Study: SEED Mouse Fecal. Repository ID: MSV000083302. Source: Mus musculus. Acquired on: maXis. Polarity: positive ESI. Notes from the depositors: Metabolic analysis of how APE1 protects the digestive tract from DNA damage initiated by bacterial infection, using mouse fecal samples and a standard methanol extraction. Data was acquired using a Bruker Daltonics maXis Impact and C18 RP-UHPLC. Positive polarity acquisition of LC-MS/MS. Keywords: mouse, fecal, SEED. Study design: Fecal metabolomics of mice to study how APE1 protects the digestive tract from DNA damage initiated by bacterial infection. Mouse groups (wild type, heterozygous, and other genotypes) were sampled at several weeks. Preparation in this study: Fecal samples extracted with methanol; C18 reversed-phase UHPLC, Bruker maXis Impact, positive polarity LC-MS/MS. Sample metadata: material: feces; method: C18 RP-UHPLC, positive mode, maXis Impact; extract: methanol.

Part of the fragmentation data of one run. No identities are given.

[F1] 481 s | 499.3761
109.1006 3
123.0409 7
123.1157 3
181.0822 5
223.0912 3
237.1063 4
295.1503 4
497.2720 3
497.3596 81
499.3746 100

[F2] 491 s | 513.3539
123.0381 16
177.0872 18
179.0681 17
181.0818 17
209.0770 14
371.2542 16
415.2794 26
429.2970 16
511.3391 60
513.3541 100

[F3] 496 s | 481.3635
123.0417 21
179.1017 8
181.0815 11
195.0988 8
237.1110 11
264.2663 21
311.1424 7
478.3539 10
479.3486 25
481.3653 100

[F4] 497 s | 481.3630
123.0418 13
237.1063 13
264.2686 45
265.2519 9
282.2757 11
306.2781 8
324.2850 8
397.3078 9
479.3492 17
481.3653 100

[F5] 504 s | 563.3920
165.0880 26
207.0990 18
207.1344 100
208.1381 15
209.0799 7
249.1468 16
251.1237 32
267.1562 11
337.2314 10
561.3998 10

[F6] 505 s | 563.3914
124.0483 6
165.0884 23
207.0977 26
207.1348 100
208.1382 15
249.1456 14
251.1244 24
267.1559 17
561.3900 6
563.3857 13

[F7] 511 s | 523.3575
123.0405 10
193.0831 8
211.0912 7
264.2679 21
448.3061 8
462.3191 45
463.3246 8
521.3370 12
521.3824 14
523.3575 100

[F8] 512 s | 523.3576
123.0403 13
264.2678 50
265.2691 13
306.2799 18
440.3366 18
448.3028 22
462.3175 84
463.3209 33
521.3864 16
523.3574 100

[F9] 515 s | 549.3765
123.0415 6
193.0813 4
209.0780 4
211.0934 15
267.1207 5
339.2889 5
546.3729 13
546.8730 5
547.3637 20
549.3749 100

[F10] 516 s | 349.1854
209.0803 5
289.1442 5
293.1356 7
347.1806 7
349.1826 100

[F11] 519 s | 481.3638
123.0407 14
137.0593 7
181.0827 11
195.1001 11
228.2332 11
235.1333 7
237.1076 7
283.2620 8
479.2662 8
481.3635 100

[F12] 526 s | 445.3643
123.0410 18
137.0594 7
181.0835 8
183.0626 9
195.0970 6
223.0943 9
235.1347 8
255.1212 8
443.3425 15
445.3629 100

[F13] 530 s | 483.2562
123.0425 15
137.0591 10
181.0837 8
193.0824 7
195.0991 8
209.0793 8
223.0930 10
351.1788 6
481.2622 18
481.3641 100

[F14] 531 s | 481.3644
123.0417 26
137.0563 12
164.0785 9
165.0523 9
177.0859 14
197.0753 10
237.1103 22
277.1379 10
479.3465 19
481.3655 100

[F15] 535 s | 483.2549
121.0618 9
123.0403 28
177.0884 9
179.0659 8
181.0838 10
195.0982 9
237.1076 11
255.1225 8
481.2609 26
481.3665 100

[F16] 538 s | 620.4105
393.9708 27
413.9758 17
415.9764 13
455.9857 15
475.9950 20
477.9875 45
540.0060 100
541.0096 14
558.0179 31
620.4122 67

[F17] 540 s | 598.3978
123.0411 20
137.0571 13
179.0661 10
181.0835 11
193.0854 10
200.9512 10
223.0926 9
237.1063 11
596.5964 11
598.3964 100

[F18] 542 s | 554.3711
123.0409 17
137.0556 10
179.0678 6
181.0824 10
195.0959 6
197.0770 6
237.1061 6
251.1265 7
551.6322 8
554.3718 100

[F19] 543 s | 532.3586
123.0408 15
137.0571 13
158.9623 10
183.0608 6
195.1006 7
197.0767 10
209.0776 9
529.4197 28
530.4258 14
532.3583 100

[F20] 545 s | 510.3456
121.0602 10
123.0410 14
193.0838 13
209.0770 17
221.1156 15
256.2619 100
267.1196 14
283.2617 81
284.2675 19
510.3452 45

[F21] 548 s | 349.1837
179.1037 4
193.0644 4
209.0798 6
263.1573 3
291.1543 4
291.2298 3
293.1400 4
347.1747 6
347.2562 5
349.1828 100

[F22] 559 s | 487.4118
123.0408 7
137.0569 4
181.0820 5
197.0799 4
209.0780 7
267.1234 3
354.0753 4
485.2745 3
485.3950 12
487.4112 100

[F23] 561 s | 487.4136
90.9754 4
123.0411 17
137.0569 8
158.9630 6
181.0824 9
184.8902 4
209.0784 9
211.0923 4
485.3952 14
487.4118 100

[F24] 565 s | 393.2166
90.9765 59
123.0407 78
193.0835 93
203.1063 54
209.0755 58
221.1153 100
223.0944 49
335.1827 87
391.2061 91
391.2440 56

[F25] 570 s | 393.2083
184.8860 6
193.0826 8
223.0937 12
235.1267 8
333.1706 7
333.1970 6
391.2015 17
391.2421 10
391.2841 7
393.2096 100

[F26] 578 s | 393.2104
90.9753 7
123.0404 7
179.0658 8
209.0775 9
223.0918 9
237.1075 7
335.2164 7
391.2083 18
391.2420 15
393.2078 100

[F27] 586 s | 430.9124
90.9762 47
123.0399 44
137.0566 12
158.9629 100
184.8871 22
197.0788 15
209.0824 14
223.0943 16
226.9491 44
429.3149 20

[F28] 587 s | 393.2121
123.0398 8
163.0751 6
193.0832 10
209.0772 11
221.1137 8
335.1806 8
391.1793 7
391.2133 6
391.2393 9
393.2086 100

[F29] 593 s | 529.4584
123.0405 6
137.0566 6
158.9642 6
193.0815 4
209.0786 5
211.0952 6
226.9515 5
526.2926 5
527.4423 18
529.4586 100

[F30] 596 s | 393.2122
123.0398 7
181.0819 5
191.0685 5
209.0787 6
333.1649 5
333.2016 6
335.1809 9
391.1996 14
391.2457 11
393.2083 100

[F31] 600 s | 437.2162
123.0414 68
137.0560 29
179.0648 32
181.0834 36
184.8876 100
193.0815 33
207.1353 26
209.0772 38
251.0913 27
252.8760 40

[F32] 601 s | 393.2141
123.0406 4
181.0789 5
209.0771 6
223.0933 7
237.1115 5
333.1675 9
333.2055 5
391.2037 10
391.2447 11
393.2091 100

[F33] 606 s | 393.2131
123.0409 7
193.0824 7
235.1271 7
237.1079 6
249.1075 5
333.2021 6
335.1808 6
391.1930 6
391.2421 9
393.2093 100

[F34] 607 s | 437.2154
123.0402 52
179.0668 31
181.0806 36
184.8891 100
191.0676 28
193.0831 66
209.0760 35
251.1273 46
435.2656 28
435.3073 28

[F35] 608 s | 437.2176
123.0413 100
181.0833 76
184.8860 86
193.0816 76
209.0772 98
237.1088 78
251.1244 46
307.1492 53
435.2302 87
435.3092 53

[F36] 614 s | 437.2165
123.0407 92
181.0834 54
184.8891 54
193.0813 100
197.0773 70
209.0759 77
221.1121 45
237.1089 64
251.1253 63
435.2325 48

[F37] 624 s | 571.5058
123.0416 11
181.0823 10
193.0816 5
195.0970 6
209.0771 5
237.1091 5
255.1193 5
569.3122 10
569.4908 12
571.5067 100

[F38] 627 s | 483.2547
123.0415 53
179.0668 27
181.0835 32
193.0826 26
209.0767 37
237.1077 35
295.1507 38
351.1768 25
481.2602 100
483.2586 25

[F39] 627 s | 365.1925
90.9759 100
123.0406 35
158.9633 41
179.0691 17
193.0835 16
226.9488 19
237.1090 21
307.1485 16
363.1778 29
365.1924 26

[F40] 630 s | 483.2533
121.0617 21
123.0403 42
137.0576 21
177.0865 26
181.0822 27
195.0979 22
223.0929 22
237.1094 33
277.1379 20
481.2627 100

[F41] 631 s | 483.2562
121.0622 23
123.0413 62
181.0837 40
195.0966 22
209.0769 25
237.1063 28
251.1262 26
255.1190 23
481.2599 100
483.2564 33

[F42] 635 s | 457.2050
123.0410 100
137.0575 28
181.0833 35
183.0618 33
197.0773 34
209.0789 38
237.1083 25
255.1201 42
267.1212 26
269.1333 34

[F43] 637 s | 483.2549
123.0409 89
137.0565 46
177.0873 36
181.0818 61
209.0779 33
235.1282 32
237.1096 37
251.1246 30
351.1778 37
481.2610 100

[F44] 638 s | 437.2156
121.0624 50
123.0409 100
181.0826 44
193.0837 68
209.0767 54
221.1143 34
223.0920 37
237.1083 62
267.1198 61
435.2251 35

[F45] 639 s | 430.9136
90.9770 74
123.0407 30
158.9634 100
181.0815 24
183.0627 15
197.0780 26
209.0789 18
211.0928 22
226.9495 64
429.3058 17

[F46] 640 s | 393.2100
123.0406 9
163.0739 6
193.0821 7
205.0842 5
209.0777 7
221.1157 5
265.1432 5
391.2074 13
391.2437 16
393.2086 100

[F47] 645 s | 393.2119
123.0402 7
191.0664 6
193.0823 7
209.0772 7
223.0948 10
333.2042 10
335.1807 6
391.2063 13
391.2448 10
393.2083 100

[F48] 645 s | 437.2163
123.0409 100
179.0668 33
181.0804 39
193.0820 94
195.0986 48
209.0766 51
237.1087 42
267.1179 36
277.1393 40
435.2324 56

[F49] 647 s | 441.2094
123.0407 100
137.0559 31
181.0816 62
193.0836 32
195.0981 29
197.0754 39
209.0773 28
237.1079 47
251.1233 46
439.2316 40

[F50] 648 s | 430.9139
90.9767 76
123.0403 31
137.0576 14
158.9634 100
181.0815 17
197.0742 17
209.0765 20
226.9498 56
255.1204 14
375.2564 11

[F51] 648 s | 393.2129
181.0835 8
193.0813 8
209.0769 12
223.0974 6
235.1292 7
251.1234 6
335.1811 7
391.1979 10
391.2430 11
393.2081 100

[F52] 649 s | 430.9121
90.9769 59
123.0419 16
137.0530 10
158.9628 100
165.0542 10
177.0862 9
209.0776 13
223.0926 14
226.9503 30
429.3127 17

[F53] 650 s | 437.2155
121.0614 61
123.0404 72
137.0574 61
193.0817 100
195.0992 56
209.0777 94
223.0921 51
237.1113 65
435.1983 77
435.2291 72

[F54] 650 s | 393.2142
123.0401 69
137.0568 42
193.0823 45
209.0776 95
221.1160 43
223.0947 83
235.1303 60
333.2026 51
391.1990 100
391.2430 94

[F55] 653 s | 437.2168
121.0623 32
123.0416 100
163.0721 33
181.0822 45
193.0822 79
209.0777 49
235.1306 42
237.1074 44
251.1238 59
435.2260 34

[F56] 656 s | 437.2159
123.0409 98
177.0904 73
179.0670 52
181.0824 76
193.0820 100
195.0983 59
209.0768 88
237.1100 57
267.1171 55
435.2007 53

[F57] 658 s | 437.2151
121.0616 46
123.0407 75
181.0828 40
193.0826 100
195.0990 43
197.0766 47
209.0772 66
251.1243 38
307.1480 37
435.2340 51

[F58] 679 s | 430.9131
90.9759 64
123.0403 27
158.9642 100
181.0835 12
197.0776 25
209.0768 42
223.0923 22
226.9519 35
375.2498 13
429.3183 20

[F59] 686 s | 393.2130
181.0815 8
193.0813 17
209.0774 8
223.0921 12
263.1607 10
333.1672 8
335.1848 14
391.1997 9
391.2432 19
393.2105 100

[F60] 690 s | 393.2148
123.0407 22
193.0826 12
209.0768 11
223.0935 12
237.1110 9
333.1708 10
333.2042 11
391.2040 15
391.2440 22
393.2089 100
